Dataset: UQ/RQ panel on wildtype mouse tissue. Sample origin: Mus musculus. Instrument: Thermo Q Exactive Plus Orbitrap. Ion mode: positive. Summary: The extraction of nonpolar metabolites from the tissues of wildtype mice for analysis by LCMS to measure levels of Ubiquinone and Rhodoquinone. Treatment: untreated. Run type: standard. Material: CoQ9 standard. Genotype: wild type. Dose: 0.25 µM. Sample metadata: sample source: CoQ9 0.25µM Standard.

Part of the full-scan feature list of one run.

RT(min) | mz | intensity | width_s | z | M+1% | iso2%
0.05 | 701.410 | 6.2e4 | 9 | - | - | -
0.43 | 647.461 | 2.5e5 | 1 | 1 | 42 | -
0.43 | 708.509 | 1.2e5 | 1 | 1 | 27 | -
0.43 | 680.481 | 1.1e5 | 1 | - | - | -
0.43 | 663.454 | 6.2e5 | 1 | 1 | 47 | 12
0.43 | 637.570 | 5.1e4 | 2 | - | - | -
0.43 | 645.241 | 4.7e4 | 2 | - | - | -
0.43 | 659.750 | 4.2e4 | 3 | - | - | -
0.43 | 681.595 | 4.1e4 | 2 | - | - | -
0.43 | 659.586 | 4.0e4 | 2 | 2 | 53 | -
0.44 | 735.262 | 5.4e4 | 2 | - | - | -
0.44 | 645.075 | 5.2e4 | 2 | - | - | -
0.44 | 708.845 | 8.1e4 | 2 | 1 | 15 | -
0.44 | 700.039 | 7.6e4 | 2 | 1 | 14 | -
0.44 | 717.451 | 6.5e4 | 3 | 1 | 50 | -
0.44 | 700.237 | 5.8e4 | 2 | - | - | -
0.44 | 630.235 | 5.2e4 | 2 | 3 | 79 | -
0.44 | 726.455 | 6.6e4 | 3 | - | - | -
0.44 | 630.398 | 6.4e4 | 2 | 1 | 20 | -
0.44 | 717.651 | 6.2e4 | 3 | - | - | -
0.44 | 726.256 | 5.9e4 | 2 | - | - | -
0.44 | 709.044 | 5.5e4 | 2 | - | - | -
0.44 | 608.222 | 5.0e4 | 1 | 3 | 62 | -
0.44 | 615.561 | 4.2e4 | 2 | 2 | 52 | -
0.44 | 682.230 | 9.5e4 | 2 | - | - | -
0.44 | 691.036 | 9.3e4 | 2 | - | - | -
0.44 | 682.428 | 8.8e4 | 4 | - | - | -
0.44 | 673.425 | 8.5e4 | 3 | 1 | 64 | -
0.44 | 691.235 | 8.4e4 | 2 | - | - | -
0.44 | 664.621 | 8.3e4 | 2 | - | - | -
0.44 | 699.842 | 8.1e4 | 2 | - | - | -
0.44 | 664.820 | 7.5e4 | 3 | - | - | -
0.44 | 655.817 | 7.4e4 | 3 | - | - | -
0.44 | 691.434 | 6.1e4 | 2 | - | - | -
0.44 | 637.738 | 6.0e4 | 1 | - | - | -
0.44 | 700.241 | 6.0e4 | 2 | - | - | -
0.44 | 673.824 | 5.8e4 | 3 | - | - | -
0.44 | 682.630 | 5.7e4 | 2 | - | - | -
0.44 | 655.618 | 5.1e4 | 3 | - | - | -
0.44 | 735.062 | 5.1e4 | 2 | - | - | -
0.44 | 615.722 | 4.8e4 | 2 | - | - | -
0.44 | 623.063 | 4.6e4 | 2 | 3 | 63 | -
0.44 | 726.656 | 4.6e4 | 2 | - | - | -
0.44 | 717.850 | 4.5e4 | 2 | - | - | -
0.44 | 644.908 | 4.4e4 | 2 | 2 | 51 | -
0.44 | 652.247 | 4.2e4 | 2 | 3 | 97 | -
0.44 | 622.895 | 4.2e4 | 2 | 3 | 76 | -
0.45 | 673.625 | 8.7e4 | 2 | - | - | -
0.45 | 638.204 | 7.0e4 | 2 | - | - | -
0.45 | 690.839 | 5.9e4 | 2 | - | - | -
0.45 | 656.213 | 5.1e4 | 2 | - | - | -
0.45 | 665.018 | 5.1e4 | 2 | - | - | -
0.45 | 682.022 | 4.5e4 | 3 | 1 | 46 | -
0.45 | 629.614 | 4.5e4 | 2 | - | - | -
0.45 | 646.811 | 4.3e4 | 2 | 1 | 36 | -
0.45 | 717.256 | 4.3e4 | 2 | - | - | -
0.45 | 611.790 | 4.0e4 | 2 | - | - | -
0.45 | 656.014 | 7.9e4 | 2 | - | - | -
0.45 | 629.399 | 7.1e4 | 2 | - | - | -
0.45 | 647.210 | 6.7e4 | 2 | - | - | -
0.45 | 647.009 | 6.6e4 | 2 | - | - | -
0.45 | 620.595 | 6.4e4 | 2 | - | - | -
0.45 | 708.637 | 6.1e4 | 3 | - | - | -
0.45 | 673.229 | 5.5e4 | 3 | - | - | -
0.45 | 665.013 | 5.0e4 | 3 | 1 | 16 | -
0.45 | 699.644 | 4.8e4 | 2 | 1 | 41 | -
0.45 | 638.404 | 7.4e4 | 3 | - | - | -
0.45 | 629.200 | 4.5e4 | 2 | - | - | -
0.49 | 746.464 | 2.1e5 | 3 | 2 | 74 | -
0.49 | 768.474 | 1.2e5 | 3 | 2 | 79 | -
0.49 | 790.481 | 6.5e4 | 3 | 2 | 90 | -
0.49 | 815.699 | 6.3e4 | 3 | - | - | -
0.49 | 671.916 | 4.2e4 | 3 | 2 | 83 | -
0.49 | 680.423 | 5.1e5 | 3 | 2 | 71 | -
0.49 | 724.450 | 3.2e5 | 3 | 2 | 69 | -
0.49 | 606.379 | 6.1e4 | 4 | 2 | 37 | -
0.49 | 605.875 | 4.8e4 | 3 | 1 | 46 | -
0.49 | 627.889 | 4.7e4 | 3 | 2 | 82 | -
0.49 | 616.865 | 4.2e4 | 3 | 2 | 60 | -
0.49 | 649.902 | 4.0e4 | 3 | 2 | 127 | -
0.49 | 658.412 | 6.1e5 | 3 | 2 | 65 | -
0.49 | 702.437 | 4.5e5 | 3 | 2 | 66 | -
0.50 | 636.399 | 6.5e5 | 3 | 2 | 61 | -
0.50 | 614.386 | 6.3e5 | 3 | 2 | 62 | -
0.50 | 812.500 | 5.8e4 | 5 | - | - | -
0.52 | 787.594 | 6.2e4 | 4 | - | - | -
0.52 | 815.708 | 8.6e4 | 7 | - | - | -
0.52 | 701.409 | 6.1e4 | 4 | - | - | -
0.52 | 761.588 | 4.9e4 | 7 | 1 | 62 | -
0.53 | 652.412 | 7.3e5 | 1 | 1 | 30 | 8
0.53 | 696.438 | 3.0e5 | 1 | 1 | 32 | 10
0.53 | 740.463 | 9.9e4 | 1 | 1 | 39 | 12
0.53 | 608.386 | 1.6e6 | 1 | 1 | 30 | 7
0.53 | 613.339 | 5.9e4 | 1 | - | - | -
0.66 | 663.454 | 2.7e5 | 1 | - | - | -
0.66 | 647.459 | 1.2e5 | 1 | 1 | 49 | -
0.67 | 680.482 | 4.5e4 | 1 | 1 | 46 | -
0.71 | 616.464 | 6.9e4 | 3 | 1 | 32 | 8
0.74 | 674.507 | 4.8e4 | 3 | 1 | 37 | 13
0.77 | 732.548 | 4.0e4 | 3 | 1 | 47 | -
0.90 | 663.454 | 3.4e5 | 1 | - | - | -
0.90 | 647.459 | 1.3e5 | 1 | 1 | 48 | 7
0.90 | 680.482 | 6.8e4 | 1 | 1 | 44 | -
0.90 | 840.562 | 4.5e4 | 2 | 1 | 56 | 15
0.93 | 789.468 | 1.1e5 | 2 | - | - | -
0.93 | 790.451 | 4.6e4 | 2 | 1 | 50 | -
0.94 | 768.539 | 1.5e6 | 1 | 1 | 48 | 13
0.94 | 773.494 | 5.6e5 | 2 | 1 | 47 | 12
0.94 | 751.512 | 4.8e5 | 1 | 1 | 64 | 21
0.94 | 796.568 | 3.5e5 | 2 | 1 | 48 | 15
0.96 | 708.492 | 1.2e5 | 2 | 1 | 42 | 13
0.99 | 664.462 | 1.9e5 | 3 | 1 | 38 | 9
1.01 | 620.438 | 1.6e5 | 2 | 1 | 37 | 9
1.04 | 614.446 | 4.3e4 | 2 | 1 | 37 | 21
1.05 | 722.505 | 4.7e4 | 4 | 1 | 42 | -
1.08 | 701.411 | 5.0e4 | 3 | 1 | 42 | 18
1.09 | 678.480 | 5.5e4 | 4 | 1 | 40 | -
1.10 | 644.496 | 4.7e4 | 2 | - | - | -
1.12 | 634.454 | 5.1e4 | 5 | 1 | 42 | -
1.12 | 647.460 | 5.0e4 | 3 | 1 | 54 | -
1.23 | 663.455 | 3.0e5 | 1 | 1 | 52 | 15
1.23 | 647.460 | 1.4e5 | 1 | 1 | 48 | 16
1.23 | 641.366 | 7.4e4 | 1 | 1 | 33 | -
1.23 | 680.484 | 6.4e4 | 1 | - | - | -
1.23 | 685.391 | 5.5e4 | 1 | - | - | -
1.32 | 663.455 | 7.5e5 | 1 | 1 | 49 | -
1.32 | 647.460 | 3.4e5 | 1 | 1 | 47 | 13
1.32 | 680.482 | 1.8e5 | 1 | 1 | 40 | 10
1.32 | 708.510 | 1.3e5 | 1 | 1 | 51 | 13
1.32 | 641.367 | 4.2e4 | 4 | - | - | -
1.35 | 642.480 | 4.4e4 | 2 | - | - | -
1.47 | 663.455 | 6.1e5 | 1 | 1 | 49 | 14
1.47 | 647.460 | 2.4e5 | 0 | 1 | 51 | 15
1.47 | 680.482 | 1.2e5 | 1 | 1 | 46 | 14
1.47 | 641.367 | 1.0e5 | 1 | 1 | 41 | -
1.47 | 708.509 | 1.0e5 | 1 | 1 | 43 | -
1.47 | 685.390 | 9.9e4 | 1 | - | - | -
1.47 | 729.420 | 7.6e4 | 1 | 1 | 38 | -
1.47 | 701.410 | 6.6e4 | 3 | - | - | -
1.47 | 773.443 | 6.0e4 | 1 | 1 | 45 | -
1.47 | 625.394 | 5.7e4 | 1 | - | - | -
1.47 | 669.414 | 4.6e4 | 1 | - | - | -
1.51 | 628.519 | 4.6e4 | 1 | - | - | -
1.63 | 647.460 | 4.4e4 | 5 | - | - | -
1.72 | 701.410 | 4.5e4 | 4 | - | - | -
1.74 | 758.569 | 5.6e4 | 6 | 1 | 50 | -
1.81 | 714.538 | 4.0e4 | 4 | 1 | 45 | 24
1.89 | 670.511 | 5.3e4 | 4 | 1 | 38 | 23
1.90 | 663.454 | 1.5e5 | 3 | - | - | -
1.90 | 647.460 | 5.8e4 | 3 | 1 | 53 | 17
1.99 | 626.484 | 5.9e4 | 3 | - | - | -
2.01 | 701.409 | 4.8e4 | 5 | 1 | 50 | -
2.07 | 647.459 | 5.8e4 | 3 | - | - | -
2.16 | 663.454 | 6.2e5 | 1 | 1 | 52 | 13
2.16 | 647.460 | 2.7e5 | 1 | 1 | 49 | 12
2.16 | 680.481 | 1.3e5 | 1 | 1 | 46 | -
2.16 | 708.509 | 1.1e5 | 1 | 1 | 50 | -
2.37 | 663.454 | 8.9e5 | 1 | 1 | 50 | 13
2.37 | 647.460 | 4.0e5 | 1 | 1 | 46 | 13
2.37 | 680.481 | 1.6e5 | 1 | 1 | 51 | -
2.37 | 708.509 | 1.3e5 | 1 | 1 | 51 | 5
2.37 | 641.367 | 1.3e5 | 1 | 1 | 30 | -
2.37 | 685.391 | 1.0e5 | 1 | - | - | -
2.37 | 729.418 | 7.3e4 | 0 | - | - | -
2.37 | 701.410 | 6.4e4 | 4 | 1 | 47 | -
2.37 | 625.393 | 5.3e4 | 1 | - | - | -
2.37 | 669.420 | 4.7e4 | 1 | 1 | 37 | -
2.37 | 601.524 | 4.5e4 | 2 | 1 | 49 | -
2.46 | 647.460 | 5.0e4 | 3 | 1 | 52 | -
2.51 | 701.410 | 5.5e4 | 5 | - | - | -
2.65 | 663.455 | 7.1e5 | 1 | 1 | 50 | 12
2.65 | 647.460 | 3.1e5 | 1 | 1 | 51 | -
2.65 | 680.481 | 1.3e5 | 1 | 1 | 17 | -
2.65 | 708.509 | 1.2e5 | 1 | 1 | 44 | -
2.66 | 641.367 | 4.0e4 | 3 | 1 | 37 | -
2.79 | 663.455 | 6.1e5 | 1 | 1 | 51 | 13
2.79 | 647.460 | 2.4e5 | 0 | 1 | 45 | -
2.79 | 680.481 | 1.3e5 | 1 | 1 | 42 | -
2.79 | 708.508 | 1.0e5 | 1 | 1 | 47 | 14
2.80 | 641.367 | 4.7e4 | 3 | 1 | 38 | 17
2.80 | 685.390 | 4.3e4 | 3 | - | - | -
2.80 | 701.410 | 4.1e4 | 4 | - | - | -
2.86 | 647.460 | 5.7e4 | 1 | 1 | 43 | -
2.88 | 701.410 | 4.4e4 | 4 | 1 | 45 | -
2.98 | 663.455 | 6.2e5 | 1 | 1 | 49 | 13
2.98 | 647.460 | 2.5e5 | 1 | 1 | 42 | 4
2.98 | 680.481 | 1.1e5 | 1 | 1 | 48 | -
2.98 | 708.509 | 1.0e5 | 1 | 1 | 39 | -
3.26 | 663.455 | 2.5e5 | 6 | - | - | -
3.26 | 647.460 | 7.2e4 | 6 | 1 | 45 | -
3.26 | 680.483 | 4.6e4 | 5 | 1 | 42 | -
3.57 | 647.460 | 5.5e4 | 7 | - | - | -
3.84 | 647.460 | 4.8e4 | 7 | - | - | -
3.90 | 628.541 | 4.9e4 | 125 | - | - | -
3.91 | 685.393 | 6.0e4 | 7 | - | - | -
3.92 | 816.713 | 5.0e4 | 15 | 1 | 30 | -
3.92 | 836.538 | 4.8e4 | 17 | 1 | 55 | -
3.96 | 647.461 | 4.9e4 | 13 | - | - | -
3.98 | 788.618 | 1.7e5 | 18 | - | - | -
3.98 | 786.603 | 1.4e5 | 18 | - | - | -
3.98 | 815.711 | 9.3e4 | 17 | - | - | -
4.01 | 814.643 | 8.6e4 | 17 | - | - | -
4.01 | 789.622 | 7.7e4 | 18 | - | - | -
4.01 | 787.598 | 6.9e4 | 21 | - | - | -
4.04 | 610.626 | 4.2e4 | 4 | 1 | 42 | -
4.04 | 766.538 | 4.2e4 | 14 | 1 | 52 | -
4.09 | 675.677 | 8.0e5 | 2 | 1 | 50 | 12
4.09 | 796.647 | 1.4e5 | 4 | 1 | 60 | -
4.10 | 628.196 | 8.5e5 | 2 | 1 | 58 | 45
4.10 | 641.366 | 1.8e5 | 27 | - | - | -
4.10 | 760.586 | 1.4e5 | 21 | 1 | 49 | -
4.10 | 812.500 | 1.3e5 | 9 | 1 | 64 | 16
4.10 | 729.417 | 1.2e5 | 26 | - | - | -
4.10 | 632.638 | 1.1e5 | 40 | 1 | 41 | -
4.10 | 630.622 | 9.2e4 | 34 | - | - | -
4.10 | 817.466 | 8.3e4 | 9 | 1 | 43 | -
4.10 | 713.440 | 8.2e4 | 25 | - | - | -
4.10 | 758.576 | 8.0e4 | 21 | 1 | 57 | -
4.10 | 773.448 | 7.8e4 | 14 | - | - | -
4.10 | 686.420 | 7.1e4 | 4 | - | - | -
4.10 | 775.605 | 6.4e4 | 6 | 1 | 63 | -
4.10 | 810.598 | 5.7e4 | 15 | - | - | -
4.10 | 753.635 | 4.9e4 | 4 | - | - | -
4.10 | 784.589 | 4.8e4 | 18 | 1 | 57 | -
4.10 | 757.455 | 4.6e4 | 12 | - | - | -
4.10 | 891.704 | 4.1e4 | 5 | 1 | 79 | -
4.11 | 601.529 | 1.0e5 | 6 | - | - | -
4.11 | 669.417 | 9.3e4 | 60 | - | - | -
4.11 | 895.744 | 6.5e4 | 7 | 1 | 74 | -
4.11 | 621.432 | 5.3e4 | 6 | - | - | -
4.11 | 773.583 | 4.5e4 | 28 | - | - | -
4.11 | 626.395 | 4.5e4 | 9 | - | - | -
4.11 | 870.740 | 4.2e4 | 4 | 1 | 75 | -
4.11 | 602.523 | 4.1e4 | 4 | - | - | -
4.11 | 604.619 | 4.1e4 | 11 | - | - | -
4.16 | 620.437 | 2.4e5 | 16 | 1 | 38 | 9
4.16 | 628.497 | 9.4e4 | 13 | 1 | 41 | -
4.16 | 678.478 | 9.1e4 | 42 | - | - | -
4.16 | 634.451 | 8.3e4 | 35 | - | - | -
4.16 | 672.527 | 8.2e4 | 14 | - | - | -
4.16 | 752.505 | 8.1e4 | 8 | - | - | -
4.16 | 610.615 | 6.9e4 | 17 | 1 | 44 | -
4.16 | 716.553 | 6.0e4 | 17 | - | - | -
4.16 | 688.523 | 5.0e4 | 25 | - | - | -
4.16 | 732.555 | 4.9e4 | 22 | - | - | -
4.16 | 766.522 | 4.9e4 | 7 | - | - | -
4.16 | 658.510 | 4.9e4 | 37 | - | - | -
4.16 | 796.521 | 4.8e4 | 6 | 1 | 56 | -
4.16 | 700.558 | 4.7e4 | 6 | - | - | -
4.16 | 744.581 | 4.5e4 | 14 | - | - | -
4.16 | 616.468 | 4.4e4 | 26 | - | - | -
4.16 | 872.778 | 4.1e4 | 11 | - | - | -
4.16 | 888.783 | 4.1e4 | 5 | - | - | -
4.17 | 871.548 | 1.5e5 | 2 | - | - | -
4.17 | 685.394 | 1.3e5 | 9 | - | - | -
4.17 | 642.512 | 7.4e4 | 12 | - | - | -
4.17 | 644.500 | 6.9e4 | 24 | 1 | 40 | -
4.17 | 911.726 | 6.0e4 | 4 | - | - | -
4.17 | 614.481 | 5.6e4 | 14 | - | - | -
4.17 | 686.543 | 5.4e4 | 14 | - | - | -
4.17 | 700.547 | 4.7e4 | 16 | - | - | -
4.17 | 838.615 | 4.4e4 | 5 | - | - | -
4.17 | 867.715 | 4.3e4 | 8 | - | - | -
4.17 | 991.696 | 4.2e4 | 4 | - | - | -
4.17 | 702.533 | 4.1e4 | 12 | - | - | -
4.17 | 635.471 | 4.1e4 | 10 | - | - | -
4.19 | 851.608 | 4.3e4 | 10 | 2 | 83 | -
4.19 | 794.582 | 4.1e4 | 11 | 2 | 63 | -
4.20 | 730.556 | 4.2e4 | 10 | - | - | -
4.21 | 603.447 | 7.4e4 | 6 | - | - | -
4.21 | 612.504 | 5.4e4 | 13 | - | - | -
4.21 | 656.520 | 5.3e4 | 4 | - | - | -
4.21 | 765.067 | 4.7e4 | 10 | - | - | -
4.21 | 648.983 | 4.1e4 | 10 | - | - | -
4.21 | 678.004 | 4.1e4 | 11 | 1 | 26 | -
4.22 | 856.515 | 5.2e4 | 7 | 1 | 79 | -
4.23 | 619.444 | 4.6e4 | 13 | - | - | -
4.24 | 702.215 | 1.2e6 | 2 | 1 | 64 | 53
4.24 | 706.519 | 7.4e4 | 13 | 2 | 67 | -
4.24 | 648.480 | 6.6e4 | 15 | - | - | -
4.24 | 764.556 | 6.4e4 | 7 | - | - | -
4.24 | 780.586 | 4.5e4 | 4 | - | - | -
4.25 | 674.516 | 3.1e5 | 2 | - | - | -
4.25 | 690.530 | 2.6e5 | 9 | 2 | 49 | -
4.25 | 702.543 | 1.1e5 | 2 | 1 | 50 | -
4.25 | 607.390 | 8.3e4 | 3 | 1 | 34 | -
4.25 | 735.546 | 6.4e4 | 12 | 2 | 75 | -
4.25 | 852.610 | 4.5e4 | 9 | 2 | 54 | -
4.26 | 962.624 | 7.7e4 | 6 | 1 | 73 | -
4.26 | 793.579 | 6.3e4 | 12 | 2 | 54 | -
4.26 | 656.512 | 4.7e4 | 10 | - | - | -
4.26 | 915.693 | 4.4e4 | 6 | - | - | -
4.26 | 787.592 | 4.3e4 | 23 | - | - | -
4.27 | 661.513 | 1.5e5 | 12 | 2 | 74 | -
4.27 | 632.485 | 1.3e5 | 14 | 2 | 67 | -
4.27 | 603.966 | 6.9e4 | 13 | 1 | 23 | -
4.27 | 822.603 | 5.0e4 | 11 | 2 | 66 | -
4.27 | 673.504 | 4.6e4 | 6 | - | - | -
4.28 | 719.549 | 1.7e5 | 10 | 2 | 79 | -
4.28 | 603.455 | 9.4e4 | 6 | - | - | -
4.28 | 662.519 | 7.0e4 | 10 | - | - | -
4.30 | 642.370 | 6.3e4 | 25 | - | - | -
4.30 | 898.781 | 5.7e4 | 13 | 1 | 53 | -
4.30 | 799.583 | 4.8e4 | 6 | 1 | 60 | -
4.30 | 785.580 | 4.7e4 | 18 | - | - | -
4.30 | 679.462 | 4.6e4 | 3 | - | - | -
4.30 | 932.678 | 4.2e4 | 18 | - | - | -
4.30 | 611.354 | 4.1e4 | 20 | - | - | -
4.31 | 915.702 | 6.3e4 | 10 | - | - | -
4.31 | 647.464 | 4.8e4 | 14 | - | - | -
4.31 | 649.431 | 4.1e4 | 10 | - | - | -
4.32 | 748.567 | 1.6e5 | 10 | 2 | 75 | -
4.32 | 777.589 | 1.3e5 | 9 | 2 | 83 | -
4.32 | 659.528 | 5.6e4 | 10 | - | - | -
4.32 | 914.766 | 4.3e4 | 7 | - | - | -
4.34 | 806.608 | 1.0e5 | 9 | 2 | 81 | -
4.34 | 695.442 | 7.2e4 | 2 | - | - | -
4.34 | 740.494 | 6.7e4 | 2 | - | - | -
4.36 | 621.433 | 6.9e4 | 18 | - | - | -
4.37 | 776.234 | 7.7e5 | 2 | 1 | 76 | 62
4.37 | 679.451 | 2.4e5 | 2 | - | - | -
4.37 | 724.503 | 1.0e5 | 4 | - | - | -
4.37 | 696.471 | 9.4e4 | 4 | 1 | 52 | -
4.37 | 865.677 | 8.0e4 | 11 | - | - | -
4.37 | 835.629 | 7.8e4 | 7 | 2 | 75 | -
4.37 | 778.586 | 7.1e4 | 9 | - | - | -
4.37 | 657.508 | 5.6e4 | 30 | - | - | -
4.37 | 752.502 | 5.5e4 | 8 | - | - | -
4.37 | 797.163 | 5.5e4 | 2 | - | - | -
4.37 | 781.219 | 4.7e4 | 2 | - | - | -
4.37 | 619.430 | 4.5e4 | 45 | - | - | -
4.37 | 813.616 | 4.2e4 | 17 | - | - | -
4.38 | 923.748 | 6.6e4 | 7 | - | - | -
4.38 | 882.670 | 5.9e4 | 15 | - | - | -
4.38 | 610.605 | 4.9e4 | 5 | 1 | 45 | -
4.38 | 836.619 | 4.8e4 | 8 | - | - | -
4.38 | 604.447 | 4.0e4 | 3 | - | - | -
4.41 | 924.765 | 4.2e4 | 10 | - | - | -
4.42 | 704.564 | 2.9e5 | 2 | - | - | -
4.42 | 864.644 | 6.1e4 | 11 | 2 | 74 | -
4.44 | 610.613 | 4.9e4 | 4 | 1 | 44 | -
4.44 | 914.748 | 4.8e4 | 12 | - | - | -
4.44 | 926.729 | 4.1e4 | 6 | - | - | -
4.44 | 888.788 | 4.0e4 | 5 | - | - | -
4.46 | 924.754 | 5.7e4 | 8 | - | - | -
4.46 | 889.671 | 5.0e4 | 14 | - | - | -
4.50 | 925.699 | 5.8e4 | 18 | - | - | -
4.51 | 850.252 | 5.7e5 | 2 | 1 | 81 | 69
4.51 | 855.243 | 5.8e4 | 3 | - | - | -
4.51 | 882.678 | 5.7e4 | 10 | - | - | -
4.51 | 889.660 | 5.1e4 | 6 | - | - | -
4.51 | 794.688 | 4.8e4 | 7 | - | - | -
4.51 | 703.415 | 4.8e4 | 18 | - | - | -
4.51 | 940.754 | 4.5e4 | 10 | - | - | -
4.51 | 799.589 | 4.0e4 | 2 | - | - | -
4.52 | 906.670 | 5.3e4 | 17 | - | - | -
4.53 | 923.761 | 6.8e4 | 4 | - | - | -
4.53 | 712.465 | 5.7e4 | 2 | - | - | -
4.53 | 830.635 | 4.1e4 | 8 | 1 | 57 | -
4.55 | 607.393 | 2.4e5 | 2 | - | - | -
4.55 | 652.450 | 1.1e5 | 3 | 1 | 46 | -
4.56 | 648.580 | 4.1e4 | 4 | 1 | 44 | -
4.56 | 808.699 | 4.0e4 | 7 | - | - | -
4.57 | 631.487 | 1.4e5 | 2 | - | - | -
4.57 | 659.527 | 8.0e4 | 4 | - | - | -
4.58 | 706.623 | 6.3e4 | 5 | 1 | 49 | -
4.58 | 952.765 | 4.7e4 | 3 | - | - | -
4.60 | 618.316 | 1.8e5 | 2 | 1 | 36 | 50
4.60 | 764.670 | 4.9e4 | 7 | 1 | 41 | -
4.60 | 732.650 | 4.1e4 | 3 | - | - | -
4.61 | 647.461 | 2.4e5 | 3 | 1 | 49 | -
4.61 | 621.430 | 6.1e4 | 15 | - | - | -
4.61 | 692.512 | 5.0e4 | 3 | - | - | -
4.62 | 613.616 | 1.2e5 | 119 | - | - | -
4.62 | 924.775 | 5.8e4 | 4 | - | - | -
4.62 | 961.801 | 5.6e4 | 4 | 1 | 61 | -
4.62 | 960.776 | 5.5e4 | 4 | - | - | -
4.62 | 671.464 | 4.6e4 | 13 | - | - | -
4.62 | 839.670 | 4.5e4 | 17 | - | - | -
4.62 | 787.584 | 4.4e4 | 58 | - | - | -
4.62 | 888.751 | 4.3e4 | 6 | - | - | -
4.62 | 649.447 | 4.3e4 | 9 | - | - | -
4.62 | 785.573 | 4.1e4 | 7 | - | - | -
4.63 | 610.627 | 8.9e4 | 7 | 1 | 40 | -
4.63 | 662.596 | 7.7e4 | 6 | - | - | -
4.63 | 720.651 | 4.8e4 | 2 | - | - | -
4.64 | 688.620 | 5.6e4 | 3 | - | - | -
4.64 | 822.715 | 4.5e4 | 6 | 1 | 43 | -
4.67 | 614.624 | 2.6e5 | 40 | 1 | 38 | -
4.67 | 914.738 | 8.1e4 | 27 | - | - | -
4.67 | 778.685 | 7.4e4 | 6 | - | - | -
4.67 | 924.753 | 6.7e4 | 3 | - | - | -
4.67 | 621.438 | 6.4e4 | 5 | - | - | -
4.67 | 600.612 | 5.0e4 | 31 | - | - | -
4.67 | 811.575 | 5.0e4 | 11 | - | - | -
4.67 | 888.779 | 4.9e4 | 18 | - | - | -
4.67 | 863.628 | 4.2e4 | 7 | - | - | -
4.67 | 799.588 | 4.1e4 | 6 | - | - | -
4.67 | 746.665 | 4.0e4 | 4 | - | - | -
4.68 | 924.269 | 1.6e5 | 3 | 1 | 92 | 76
